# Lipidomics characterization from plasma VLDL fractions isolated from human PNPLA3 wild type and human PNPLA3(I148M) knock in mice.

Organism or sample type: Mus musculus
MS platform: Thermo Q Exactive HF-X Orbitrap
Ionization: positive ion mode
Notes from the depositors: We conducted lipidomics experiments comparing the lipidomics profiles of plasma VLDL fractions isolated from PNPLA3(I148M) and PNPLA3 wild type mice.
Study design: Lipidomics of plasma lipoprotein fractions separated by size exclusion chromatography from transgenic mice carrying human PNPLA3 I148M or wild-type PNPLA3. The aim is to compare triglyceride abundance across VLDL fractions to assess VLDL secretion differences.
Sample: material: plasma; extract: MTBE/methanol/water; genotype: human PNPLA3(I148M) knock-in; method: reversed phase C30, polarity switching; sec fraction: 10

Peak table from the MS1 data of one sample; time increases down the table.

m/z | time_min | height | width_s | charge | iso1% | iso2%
706.5947 | 13.22 | 1.6e5 | 12 | - | - | -
315.1225 | 13.23 | 1.5e5 | 156 | - | - | -
321.2646 | 13.23 | 1.2e5 | 5 | - | - | -
725.6890 | 13.25 | 3.9e5 | 12 | - | - | -
226.0121 | 13.25 | 1.8e5 | 30 | - | - | -
785.5882 | 13.25 | 1.7e5 | 4 | - | - | -
430.3642 | 13.25 | 1.6e5 | 76 | - | - | -
339.2140 | 13.25 | 1.2e5 | 88 | - | - | -
815.7183 | 13.26 | 1.9e5 | 7 | - | - | -
295.2129 | 13.26 | 1.3e5 | 6 | - | - | -
335.2191 | 13.26 | 1.0e5 | 21 | - | - | -
256.0869 | 13.28 | 1.8e5 | 20 | - | - | -
279.1814 | 13.28 | 1.8e5 | 75 | - | - | -
747.5631 | 13.28 | 1.3e5 | 11 | - | - | -
689.5248 | 13.28 | 1.0e5 | 11 | - | - | -
735.6381 | 13.29 | 2.3e5 | 11 | - | - | -
784.5852 | 13.29 | 1.8e5 | 7 | - | - | -
203.1504 | 13.29 | 1.6e5 | 67 | - | - | -
637.6251 | 13.29 | 1.5e5 | 41 | - | - | -
343.0449 | 13.29 | 1.5e5 | 185 | - | - | -
227.1005 | 13.29 | 1.3e5 | 64 | - | - | -
225.1607 | 13.29 | 1.1e5 | 9 | - | - | -
225.1960 | 13.29 | 9.8e4 | 6 | - | - | -
243.1563 | 13.31 | 2.1e5 | 74 | - | - | -
557.4461 | 13.31 | 1.7e5 | 272 | - | - | -
274.2014 | 13.31 | 1.7e5 | 192 | - | - | -
331.0315 | 13.31 | 1.5e5 | 32 | - | - | -
497.4247 | 13.31 | 1.5e5 | 265 | - | - | -
245.1719 | 13.31 | 1.4e5 | 3 | - | - | -
496.3846 | 13.31 | 1.2e5 | 6 | - | - | -
645.4988 | 13.31 | 1.2e5 | 5 | - | - | -
569.9062 | 13.32 | 3.9e5 | 11 | - | - | -
393.3384 | 13.32 | 2.7e5 | 18 | - | - | -
240.1898 | 13.32 | 1.1e5 | 4 | - | - | -
429.3187 | 13.32 | 1.1e5 | 7 | - | - | -
248.0455 | 13.32 | 1.1e5 | 7 | - | - | -
536.6137 | 13.35 | 1.4e5 | 8 | - | - | -
240.1809 | 13.35 | 1.1e5 | 67 | - | - | -
216.1595 | 13.35 | 1.0e5 | 9 | - | - | -
452.3579 | 13.37 | 1.2e5 | 13 | - | - | -
